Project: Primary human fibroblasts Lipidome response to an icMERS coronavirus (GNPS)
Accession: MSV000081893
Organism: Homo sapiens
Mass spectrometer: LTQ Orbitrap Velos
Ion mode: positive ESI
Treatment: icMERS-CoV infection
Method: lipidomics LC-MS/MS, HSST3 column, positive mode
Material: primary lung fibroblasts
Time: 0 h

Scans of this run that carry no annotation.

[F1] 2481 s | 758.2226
184.0733 | 1000; 299.0618 | 663; 359.0285 | 391; 415.0366 | 362
281.0511 | 343; 355.0699 | 306; 149.0450 | 296; 429.0890 | 210
221.0843 | 207; 341.0179 | 197

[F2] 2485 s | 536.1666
299.0621 | 1000; 281.0515 | 557; 149.0450 | 485; 415.0369 | 452
344.9766 | 215; 359.0290 | 165; 167.0556 | 156; 221.0844 | 104
223.0638 | 92; 341.0182 | 72

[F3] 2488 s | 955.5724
695.6896 | 1000; 895.5853 | 161; 696.6315 | 147; 283.0953 | 146
920.7631 | 120; 854.4232 | 115; 938.8281 | 95; 713.7070 | 91
835.7880 | 84; 896.7268 | 75

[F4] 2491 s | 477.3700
460.4153 | 1000; 403.3653 | 419; 417.4748 | 392; 419.3972 | 337
441.3951 | 287; 458.7426 | 252; 442.3617 | 221; 445.4254 | 193
329.2733 | 180; 255.0924 | 166

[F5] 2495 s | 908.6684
255.1992 | 1000; 227.1438 | 734; 891.7289 | 238; 890.7047 | 43
515.4565 | 42; 663.4552 | 32; 487.4041 | 30

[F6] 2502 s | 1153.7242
1066.8816 | 1000; 1122.2819 | 739; 1065.4574 | 563; 1068.7084 | 524
1096.6210 | 513; 1136.1953 | 472; 501.4025 | 383; 781.8683 | 337
1039.7987 | 280; 1079.7946 | 276

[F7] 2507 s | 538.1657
301.0591 | 1000; 299.0619 | 749; 417.0352 | 697; 149.0450 | 689
283.0486 | 526; 281.0513 | 417; 300.0624 | 331; 346.9743 | 248
361.0262 | 225; 167.0556 | 223

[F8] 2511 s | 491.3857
473.4168 | 1000; 431.3681 | 243; 474.4633 | 184; 433.4796 | 131
435.4502 | 62; 417.3723 | 56; 459.5154 | 51; 403.3830 | 46
482.7007 | 44; 447.7011 | 43

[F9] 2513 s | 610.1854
355.0702 | 1000; 285.0099 | 296; 221.0843 | 252; 299.0620 | 221
239.0950 | 168; 149.0450 | 157; 281.0514 | 130; 400.9850 | 100
415.0368 | 99; 418.9955 | 74

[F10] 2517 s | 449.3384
431.3639 | 1000; 433.2339 | 111; 413.4562 | 108; 389.4309 | 71
392.8544 | 63; 432.5213 | 61; 365.3110 | 60; 390.7920 | 45
179.1603 | 43; 405.4014 | 40

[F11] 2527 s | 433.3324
289.1187 | 1000; 275.1070 | 993; 141.1319 | 651; 127.0849 | 527
85.0815 | 255; 320.9673 | 249; 307.2764 | 243; 293.1946 | 242
322.9686 | 193; 415.4920 | 131

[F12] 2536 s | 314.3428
296.3710 | 1000; 297.3540 | 51

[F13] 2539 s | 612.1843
357.0679 | 1000; 355.0704 | 635; 356.0710 | 367; 221.0845 | 263
285.0099 | 250; 149.0451 | 232; 287.0072 | 199; 239.0952 | 170
299.0622 | 163; 301.0591 | 152

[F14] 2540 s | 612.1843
357.0948 | 1000; 355.0519 | 574; 356.0958 | 485; 595.3497 | 145
579.0762 | 107; 373.0888 | 94; 325.2839 | 82; 594.6161 | 56
283.1497 | 37; 371.1491 | 35

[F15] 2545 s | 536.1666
299.0619 | 1000; 281.0513 | 574; 149.0450 | 494; 415.0367 | 483
344.9764 | 217; 167.0555 | 169; 359.0286 | 157; 223.0636 | 106
221.0842 | 104; 341.0180 | 77

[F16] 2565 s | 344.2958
327.2079 | 1000; 326.1080 | 192; 309.2828 | 75; 286.1159 | 75
255.2507 | 66; 123.0034 | 49; 300.3008 | 46; 298.2229 | 38
109.0739 | 37; 241.2337 | 37

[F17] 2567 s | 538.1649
301.0591 | 1000; 149.0450 | 929; 299.0620 | 855; 283.0486 | 539
281.0513 | 474; 346.9743 | 448; 300.0625 | 355; 417.0348 | 314
167.0556 | 297; 151.0417 | 264

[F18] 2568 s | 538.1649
521.1817 | 1000; 505.1524 | 337; 283.0978 | 100; 281.1193 | 71
519.7253 | 37

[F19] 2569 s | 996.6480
978.8229 | 1000; 938.6730 | 958; 782.9918 | 622; 911.5552 | 558
492.7198 | 475; 960.4438 | 387; 761.6349 | 334; 746.2688 | 323
936.6338 | 312; 988.6187 | 297

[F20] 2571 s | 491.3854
473.4234 | 1000; 431.4623 | 301; 474.4279 | 263; 433.4049 | 117
483.1344 | 101; 435.3144 | 87; 403.2881 | 71; 447.4883 | 68
417.3503 | 65; 429.2007 | 59

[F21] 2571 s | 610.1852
355.0707 | 1000; 285.0102 | 282; 221.0846 | 234; 299.0623 | 211
239.0953 | 165; 149.0452 | 152; 281.0517 | 117; 415.0371 | 104
400.9856 | 102; 227.2009 | 97

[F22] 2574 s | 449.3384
431.4367 | 1000; 432.2912 | 139; 391.3401 | 136; 389.3589 | 103
393.2505 | 102; 433.1750 | 99; 413.2835 | 97; 309.2376 | 87
123.0619 | 86; 349.3055 | 73

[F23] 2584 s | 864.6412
255.1800 | 1000; 227.1438 | 748; 847.6719 | 377; 509.2737 | 246
463.3172 | 111; 487.4403 | 50; 846.5929 | 43; 515.4198 | 40
779.5565 | 33

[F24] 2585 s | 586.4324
568.3925 | 1000; 569.4306 | 677; 527.3903 | 187; 528.3490 | 166
501.2411 | 131; 455.2965 | 129; 497.3384 | 103; 553.6132 | 93
341.3133 | 91; 526.5458 | 89

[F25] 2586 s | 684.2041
359.0289 | 1000; 355.0702 | 605; 341.0180 | 464; 429.0890 | 364
221.0843 | 314; 225.0430 | 283; 149.0449 | 267; 285.0098 | 229
239.0951 | 218; 299.0620 | 169

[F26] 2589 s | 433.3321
275.1083 | 1000; 289.0903 | 1000; 141.0721 | 573; 127.1151 | 458
320.9183 | 392; 322.9533 | 309; 307.1715 | 234; 293.1640 | 219
85.0672 | 193; 415.3391 | 191

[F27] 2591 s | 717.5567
184.0553 | 1000; 699.7399 | 352; 700.6733 | 76; 698.8812 | 45
659.7615 | 44; 444.4892 | 33

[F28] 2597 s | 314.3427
314.3459 | 1000; 296.3247 | 331

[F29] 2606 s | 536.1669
299.0620 | 1000; 281.0513 | 570; 149.0450 | 485; 415.0368 | 464
344.9766 | 203; 359.0288 | 152; 167.0555 | 151; 221.0843 | 98
223.0636 | 96; 341.0179 | 80

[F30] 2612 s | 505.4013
487.5326 | 1000; 496.9707 | 251; 445.3758 | 216; 488.4839 | 165
447.4293 | 156; 431.3075 | 149; 407.3631 | 108; 283.1035 | 85
343.2491 | 72; 469.5316 | 65

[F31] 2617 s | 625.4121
607.4698 | 1000; 533.4316 | 418; 517.4139 | 336; 515.4073 | 268
569.3888 | 164; 251.0609 | 87; 341.1690 | 84; 411.3771 | 82
503.5227 | 82; 568.4502 | 60

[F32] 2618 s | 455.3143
437.2241 | 1000; 438.3596 | 473; 399.2764 | 439; 395.2727 | 287
397.2301 | 197; 315.2338 | 166; 175.1645 | 148; 371.2895 | 142
427.4873 | 115; 329.2872 | 113

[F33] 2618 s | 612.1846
357.0675 | 1000; 285.0095 | 881; 287.0065 | 785; 149.0448 | 659
355.0694 | 597; 221.0840 | 573; 239.0946 | 396; 299.0615 | 394
356.0699 | 394; 286.0094 | 367

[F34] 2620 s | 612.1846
357.0641 | 1000; 355.0778 | 551; 356.0747 | 398; 595.2595 | 153
579.1765 | 112; 594.4219 | 69; 373.0560 | 65; 281.0500 | 44
283.1146 | 38; 593.5566 | 38

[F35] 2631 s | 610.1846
355.0701 | 1000; 285.0097 | 270; 221.0843 | 246; 299.0619 | 226
149.0450 | 169; 239.0948 | 160; 281.0513 | 127; 415.0368 | 102
400.9848 | 102; 418.9955 | 76

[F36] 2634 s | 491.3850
473.4357 | 1000; 431.4248 | 341; 474.4484 | 171; 455.5445 | 159
403.3187 | 109; 433.4968 | 109; 271.1671 | 68; 123.0879 | 61
483.0846 | 47; 461.6908 | 46

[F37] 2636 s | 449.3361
431.4074 | 1000; 309.2447 | 342; 413.3462 | 146; 141.0922 | 143
308.3027 | 139; 432.2866 | 116; 291.2157 | 113; 142.1184 | 94
389.3394 | 90; 391.4083 | 88

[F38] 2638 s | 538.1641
301.0588 | 1000; 299.0615 | 861; 149.0449 | 792; 417.0348 | 787
283.0483 | 545; 281.0511 | 470; 300.0623 | 433; 167.0555 | 272
346.9744 | 264; 282.0516 | 235

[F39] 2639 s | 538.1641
521.1317 | 1000; 505.1570 | 362; 283.0931 | 99; 281.0561 | 75
519.7516 | 48; 521.7464 | 37; 282.0799 | 33

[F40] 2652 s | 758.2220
184.0734 | 1000; 299.0620 | 638; 359.0288 | 420; 281.0514 | 338
415.0369 | 334; 355.0699 | 302; 149.0450 | 262; 221.0843 | 202
341.0184 | 175; 429.0893 | 172

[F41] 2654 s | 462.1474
445.1879 | 1000; 444.5247 | 228; 443.4226 | 100; 427.2990 | 33
454.0027 | 30

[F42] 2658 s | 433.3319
98.9844 | 1000; 210.9500 | 190; 149.0234 | 143; 208.9532 | 120
149.0598 | 83; 150.0630 | 46

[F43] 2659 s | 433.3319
275.1834 | 1000; 289.1042 | 904; 320.9607 | 542; 141.0959 | 496
322.9301 | 460; 127.0604 | 353; 149.0172 | 274; 415.4033 | 269
293.1964 | 200; 85.0857 | 189

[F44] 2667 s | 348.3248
330.4037 | 1000; 331.1898 | 821; 313.3065 | 268; 289.2793 | 256
288.2909 | 173; 303.2813 | 112; 306.2249 | 110; 125.1677 | 101
261.9772 | 101; 182.1044 | 83

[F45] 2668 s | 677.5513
184.0733 | 1000; 185.0770 | 283; 186.0776 | 132

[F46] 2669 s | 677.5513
184.0200 | 1000; 184.9912 | 350; 659.6122 | 312; 186.0269 | 159
621.5912 | 60; 555.4500 | 59; 617.6301 | 39; 619.4156 | 32

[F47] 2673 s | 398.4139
380.3839 | 1000; 299.0801 | 658; 381.4059 | 633; 352.4034 | 240
339.2246 | 161; 199.1427 | 116; 338.3200 | 109; 340.2717 | 107
366.3639 | 81; 324.3694 | 79

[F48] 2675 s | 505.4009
487.4591 | 1000; 449.3972 | 158; 445.5106 | 138; 473.6664 | 118
496.9638 | 106; 488.4785 | 103; 443.3682 | 99; 283.0923 | 87
469.4173 | 82; 447.3367 | 76

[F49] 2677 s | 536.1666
299.0619 | 1000; 281.0512 | 583; 149.0449 | 580; 344.9764 | 342
415.0367 | 187; 167.0554 | 180; 359.0285 | 142; 221.0842 | 107
223.0635 | 91; 225.0429 | 82

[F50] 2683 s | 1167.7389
1167.7410 | 1000; 1082.6299 | 513; 1067.0120 | 314; 517.6632 | 312
1080.8560 | 254; 959.4808 | 254; 859.5623 | 237; 884.9021 | 233
1017.8568 | 229; 913.4183 | 221

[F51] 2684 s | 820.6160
255.2109 | 1000; 227.1420 | 720; 803.6432 | 503; 802.6831 | 97
635.5931 | 44; 256.0711 | 39; 515.4622 | 38; 482.2727 | 34
733.6287 | 33; 761.7181 | 30

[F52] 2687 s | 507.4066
489.4992 | 1000; 447.3115 | 149; 409.3775 | 90; 490.4706 | 90
461.4832 | 88; 471.5312 | 83; 449.4415 | 80; 448.3982 | 63
498.7693 | 61; 475.5488 | 43

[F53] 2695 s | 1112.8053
283.2632 | 1000; 227.2003 | 895; 255.2316 | 533

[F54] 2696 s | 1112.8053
283.2213 | 1000; 255.2642 | 313; 1095.9871 | 260; 227.1311 | 243
1095.1962 | 53; 531.4486 | 35; 869.6526 | 34; 1027.7240 | 32
387.2784 | 30

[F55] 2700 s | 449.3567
431.4395 | 1000; 291.1838 | 952; 290.2072 | 914; 141.1008 | 888
142.1608 | 777; 309.2271 | 746; 308.2601 | 634; 289.1588 | 344
307.2742 | 267; 99.1047 | 209

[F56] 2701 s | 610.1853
355.0703 | 1000; 285.0098 | 282; 221.0844 | 242; 299.0621 | 211
239.0950 | 163; 149.0450 | 157; 281.0515 | 116; 400.9853 | 106
415.0369 | 99; 418.9956 | 78

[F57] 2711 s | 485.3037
257.1079 | 1000; 466.4991 | 993; 296.3301 | 637; 109.1009 | 627
222.0808 | 600; 123.0416 | 567; 123.1162 | 566; 228.2304 | 564
467.5183 | 559; 212.2372 | 545

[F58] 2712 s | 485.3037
467.4527 | 1000; 468.4665 | 568; 425.3166 | 515; 449.3843 | 242
359.2695 | 165; 427.3246 | 135; 399.1926 | 122; 450.4862 | 120
439.2079 | 105; 353.1911 | 101

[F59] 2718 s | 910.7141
650.6660 | 1000; 893.7422 | 375; 649.8270 | 333; 892.7761 | 271
851.6041 | 203; 651.6896 | 198; 826.7521 | 139; 875.8918 | 136
852.9747 | 128; 874.9264 | 120

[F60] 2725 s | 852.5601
765.5475 | 1000; 183.9785 | 416; 766.5586 | 125; 834.6124 | 117
667.6404 | 81; 767.7852 | 62; 793.7047 | 51; 794.7383 | 45
816.7128 | 44; 573.2426 | 33

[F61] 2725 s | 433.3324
98.9844 | 1000; 210.9500 | 329; 208.9531 | 252; 320.9192 | 64
322.9160 | 59; 149.0234 | 59; 212.9473 | 35

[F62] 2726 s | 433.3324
289.1190 | 1000; 320.9767 | 923; 275.1808 | 822; 322.9972 | 681
415.3918 | 474; 141.1805 | 462; 127.1100 | 369; 149.0043 | 368
293.2033 | 207; 307.3081 | 186

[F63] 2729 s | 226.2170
167.1610 | 1000; 208.1812 | 500; 166.0952 | 380; 86.0644 | 308
209.1361 | 253; 100.1274 | 202; 150.1698 | 198; 141.1667 | 127
180.1989 | 99; 155.1138 | 46

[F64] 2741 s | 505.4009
487.6827 | 1000; 469.4388 | 423; 445.5401 | 199; 459.5521 | 187
417.2551 | 178; 375.0521 | 165; 496.8979 | 108; 281.3001 | 108
259.1792 | 107; 412.2121 | 96

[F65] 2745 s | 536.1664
299.0618 | 1000; 281.0512 | 548; 149.0449 | 531; 415.0365 | 371
344.9763 | 252; 167.0554 | 171; 359.0286 | 156; 221.0842 | 99
223.0635 | 95; 341.0178 | 73

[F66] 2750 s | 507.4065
489.4866 | 1000; 447.4780 | 146; 448.4259 | 124; 471.5703 | 124
490.3457 | 121; 449.3586 | 94; 329.4073 | 57; 253.1623 | 46
475.4764 | 44; 419.5124 | 41

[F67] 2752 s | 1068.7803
283.2634 | 1000; 227.2005 | 959; 255.2318 | 580; 99.0441 | 33

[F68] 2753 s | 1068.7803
283.2529 | 1000; 255.2604 | 344; 227.2043 | 308; 1051.9150 | 180
1051.0140 | 44; 415.4572 | 38; 929.7284 | 33; 359.3389 | 32

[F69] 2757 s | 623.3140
606.3410 | 1000; 267.2302 | 500; 322.0056 | 337; 567.3588 | 243
605.6752 | 218; 604.7570 | 67; 249.2849 | 52

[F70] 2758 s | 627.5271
340.2804 | 1000; 341.2652 | 652; 314.3356 | 643; 339.2909 | 442
609.4634 | 105; 270.3051 | 58; 610.6143 | 58; 269.2474 | 41
203.2528 | 40; 571.5846 | 34

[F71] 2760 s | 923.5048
298.9933 | 1000; 343.1947 | 686; 339.2896 | 478; 923.4974 | 370
625.5185 | 178; 227.2007 | 139; 475.2125 | 135; 280.9726 | 117
479.1879 | 96; 321.2101 | 95

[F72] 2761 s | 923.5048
663.5795 | 1000; 298.9780 | 378; 343.2355 | 176; 681.5961 | 117
479.3196 | 89; 619.4231 | 77; 641.3575 | 69; 905.6119 | 67
585.2977 | 60; 567.3245 | 57

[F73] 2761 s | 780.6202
255.2319 | 1000; 227.2007 | 962; 184.0735 | 360; 185.0772 | 62

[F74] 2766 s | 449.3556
291.1663 | 1000; 290.1995 | 991; 141.1240 | 731; 142.1761 | 512
289.1964 | 447; 431.4500 | 385; 309.2274 | 250; 308.2224 | 178
99.0798 | 178; 85.0516 | 148

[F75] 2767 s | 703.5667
184.0160 | 1000; 185.0164 | 297; 685.6642 | 189; 186.0860 | 109
686.6335 | 31; 684.8058 | 31

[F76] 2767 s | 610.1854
355.0703 | 1000; 285.0099 | 280; 221.0844 | 251; 299.0620 | 218
239.0949 | 174; 149.0450 | 151; 281.0514 | 118; 400.9852 | 115
415.0370 | 111; 418.9958 | 79

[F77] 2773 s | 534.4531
516.5134 | 1000; 517.4783 | 436; 479.3688 | 308; 447.3342 | 156
476.3393 | 110; 474.4933 | 99; 461.4364 | 96; 515.6080 | 81
498.4413 | 71; 502.4952 | 71

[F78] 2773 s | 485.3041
425.2912 | 1000; 257.1091 | 715; 149.0592 | 712; 233.1497 | 467
467.4966 | 457; 247.1081 | 455; 147.0820 | 423; 463.5170 | 390
239.1104 | 384; 183.0631 | 381

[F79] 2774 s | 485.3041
467.4391 | 1000; 466.5126 | 442; 425.3241 | 343; 468.5054 | 285
427.3885 | 196; 450.5034 | 149; 476.7387 | 147; 411.3384 | 123
359.4223 | 118; 439.3954 | 111

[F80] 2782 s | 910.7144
651.6569 | 1000; 649.5911 | 197; 893.7515 | 189; 650.6686 | 150
853.7412 | 147; 648.5040 | 101; 892.9779 | 97; 652.6642 | 81
894.8286 | 73; 369.3318 | 72

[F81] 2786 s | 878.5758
791.6262 | 1000; 860.6726 | 544; 861.7780 | 256; 287.0136 | 174
735.5774 | 135; 724.7201 | 134; 819.0403 | 115; 594.6024 | 112
846.5876 | 108; 843.7573 | 91

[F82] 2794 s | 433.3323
98.9843 | 1000; 210.9500 | 190; 208.9530 | 171; 149.0234 | 41
207.1017 | 32

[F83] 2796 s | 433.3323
320.9762 | 1000; 289.1651 | 723; 322.9693 | 710; 275.1087 | 646
141.0957 | 383; 127.0812 | 316; 149.0266 | 238; 293.2867 | 165
319.0170 | 127; 416.4593 | 110

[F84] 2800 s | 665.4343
541.4779 | 1000; 647.4214 | 269; 591.3602 | 225; 146.9817 | 223
535.2989 | 130; 540.4740 | 124; 497.2426 | 107; 553.3040 | 77
149.0596 | 54; 501.4903 | 36

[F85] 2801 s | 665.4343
647.5284 | 1000; 609.4341 | 374; 541.5473 | 120; 591.4573 | 95
540.5184 | 43

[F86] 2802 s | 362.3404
362.3399 | 1000; 116.0530 | 158; 118.0486 | 17; 109.1015 | 16
90.0187 | 9; 121.8373 | 7; 261.8106 | 6; 261.8031 | 6
205.1257 | 6; 263.9779 | 6

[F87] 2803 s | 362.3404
345.2443 | 1000; 344.2856 | 877; 116.0042 | 181; 302.2350 | 155
326.1843 | 124; 345.9610 | 123; 327.1362 | 119; 316.3409 | 107
307.1904 | 101; 99.0573 | 100

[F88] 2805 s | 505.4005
487.4757 | 1000; 497.1476 | 293; 445.5067 | 221; 488.3631 | 169
473.5374 | 141; 431.1781 | 137; 449.2425 | 118; 446.4757 | 95
369.3065 | 86; 321.1741 | 81

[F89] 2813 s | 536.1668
299.0621 | 1000; 281.0515 | 547; 149.0451 | 495; 415.0370 | 439
344.9768 | 205; 359.0290 | 165; 167.0556 | 157; 223.0636 | 104
221.0844 | 99; 341.0181 | 81

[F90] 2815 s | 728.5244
184.0473 | 1000; 668.5277 | 214; 669.6160 | 138; 711.6871 | 97
710.7130 | 57; 667.7550 | 51; 670.6439 | 35

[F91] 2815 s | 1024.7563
283.2635 | 1000; 227.2006 | 961; 255.2318 | 275

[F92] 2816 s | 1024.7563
283.2519 | 1000; 227.1620 | 326; 1007.6525 | 173; 255.2282 | 146
543.4882 | 43

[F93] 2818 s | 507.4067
489.4640 | 1000; 448.5322 | 101; 447.4514 | 91; 499.0589 | 85
471.5417 | 82; 433.4300 | 75; 490.5194 | 73; 225.1256 | 56
449.3394 | 43; 462.4885 | 40

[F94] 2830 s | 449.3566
291.1745 | 1000; 290.2220 | 950; 141.1382 | 623; 431.4429 | 580
142.1093 | 536; 289.1465 | 446; 309.2374 | 255; 308.2948 | 186
99.0805 | 135; 143.1488 | 126

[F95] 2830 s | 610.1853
355.0701 | 1000; 285.0098 | 313; 221.0843 | 258; 299.0619 | 230
239.0948 | 182; 149.0449 | 179; 281.0513 | 125; 400.9846 | 120
415.0367 | 97; 418.9955 | 92

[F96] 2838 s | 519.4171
501.5165 | 1000; 463.2975 | 362; 459.4590 | 211; 502.4088 | 170
461.4506 | 141; 483.5125 | 141; 503.2220 | 98; 418.4738 | 95
475.5346 | 93; 431.2381 | 81

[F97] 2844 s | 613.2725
596.2324 | 1000; 239.2056 | 330; 340.0598 | 192; 358.0858 | 154
357.1046 | 152; 327.2977 | 102; 356.0998 | 89; 594.9061 | 75
339.3156 | 60; 355.1125 | 59

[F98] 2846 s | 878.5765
791.7045 | 1000; 819.6415 | 392; 818.4924 | 384; 860.3955 | 280
793.6489 | 258; 728.6823 | 245; 777.8047 | 239; 861.1388 | 233
861.8386 | 186; 820.6329 | 154

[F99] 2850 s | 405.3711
293.2397 | 1000; 387.4140 | 198; 294.1707 | 138; 167.0353 | 41
388.3594 | 32; 377.3954 | 31

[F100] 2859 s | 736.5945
255.1816 | 1000; 227.1336 | 770; 595.5911 | 568; 719.6202 | 87
283.3211 | 76; 718.7087 | 63; 184.0024 | 56; 551.6387 | 45
199.1462 | 33

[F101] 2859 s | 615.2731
598.2960 | 1000; 597.6384 | 285; 239.1682 | 264; 341.9412 | 133
596.8506 | 91; 240.1772 | 91; 241.1989 | 69; 340.0240 | 56
341.0003 | 41; 595.8309 | 32

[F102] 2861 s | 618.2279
618.2262 | 1000; 283.2611 | 31; 600.5271 | 24; 367.9925 | 23
529.1375 | 23; 123.9445 | 22; 231.1077 | 21; 163.0979 | 20
107.9373 | 19

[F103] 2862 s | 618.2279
600.5559 | 1000; 599.6700 | 677; 586.5488 | 183; 558.6275 | 177
559.6355 | 169; 503.5247 | 124; 574.5467 | 123; 601.3879 | 117
582.5924 | 115; 502.5972 | 109

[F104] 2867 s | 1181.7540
1163.9962 | 1000; 1145.7991 | 831; 827.5953 | 550; 953.7339 | 478
1076.9181 | 399; 820.0754 | 396; 727.3829 | 353; 1094.5446 | 346
813.3119 | 343; 853.8735 | 339

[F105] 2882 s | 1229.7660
1212.8738 | 1000; 1211.7915 | 766; 938.9534 | 640; 336.1277 | 370
903.4641 | 359; 1169.9253 | 353; 532.4403 | 288; 941.0648 | 279
933.6764 | 267; 774.0121 | 258

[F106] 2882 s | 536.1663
299.0622 | 1000; 281.0515 | 587; 149.0451 | 546; 415.0370 | 344
344.9768 | 268; 167.0557 | 174; 359.0291 | 157; 221.0845 | 106
223.0638 | 95; 341.0182 | 73

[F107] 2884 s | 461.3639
289.1258 | 1000; 303.1381 | 861; 141.1145 | 685; 307.1686 | 548
155.0894 | 468; 321.2247 | 427; 99.1089 | 297; 85.1023 | 204
149.0368 | 73; 443.5332 | 61

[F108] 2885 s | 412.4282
394.4604 | 1000; 395.3618 | 853; 301.1955 | 468; 352.4208 | 234
376.6600 | 83; 353.3383 | 64; 334.3167 | 52; 167.1755 | 50
355.3759 | 47; 313.3687 | 45

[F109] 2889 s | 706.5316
184.0734 | 1000; 185.0771 | 237; 186.0778 | 101; 706.5233 | 32

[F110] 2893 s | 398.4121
380.3780 | 1000; 299.2048 | 655; 381.3582 | 444; 199.0376 | 91
363.3241 | 67; 342.3100 | 41; 353.3781 | 38; 371.4237 | 37
213.1537 | 35; 225.0720 | 33

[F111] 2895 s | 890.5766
624.5825 | 1000; 858.8234 | 565; 872.7947 | 452; 803.6105 | 185
830.7905 | 176; 805.5870 | 166; 623.7740 | 119; 752.6132 | 116
827.3958 | 99; 740.7347 | 94

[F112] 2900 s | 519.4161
501.6026 | 1000; 502.4953 | 240; 461.4656 | 110; 463.4348 | 93
459.5336 | 88; 483.5918 | 77; 503.2505 | 73; 477.4005 | 62
281.1742 | 60; 431.4680 | 54

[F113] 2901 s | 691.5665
184.0735 | 1000; 185.0771 | 282; 186.0778 | 125

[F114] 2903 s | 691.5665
184.0507 | 1000; 185.0284 | 385; 673.6966 | 297; 186.0261 | 151
567.5737 | 61; 672.9431 | 33

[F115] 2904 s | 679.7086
340.3673 | 1000; 623.4224 | 252; 184.0265 | 105; 662.5103 | 87
661.5752 | 70; 567.3732 | 39

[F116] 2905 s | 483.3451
465.4942 | 1000; 466.4709 | 992; 329.2068 | 425; 343.3557 | 360
423.4760 | 333; 475.0383 | 298; 464.5253 | 272; 447.4622 | 199
422.6504 | 167; 283.3211 | 141

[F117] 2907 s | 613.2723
327.2978 | 1000; 596.1381 | 553; 358.0703 | 156; 239.2175 | 140
357.0711 | 112; 356.0664 | 96; 339.9663 | 91; 594.7762 | 59
355.1268 | 50; 269.1824 | 49

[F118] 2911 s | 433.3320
98.9844 | 1000; 210.9501 | 121; 208.9532 | 99; 149.0234 | 33
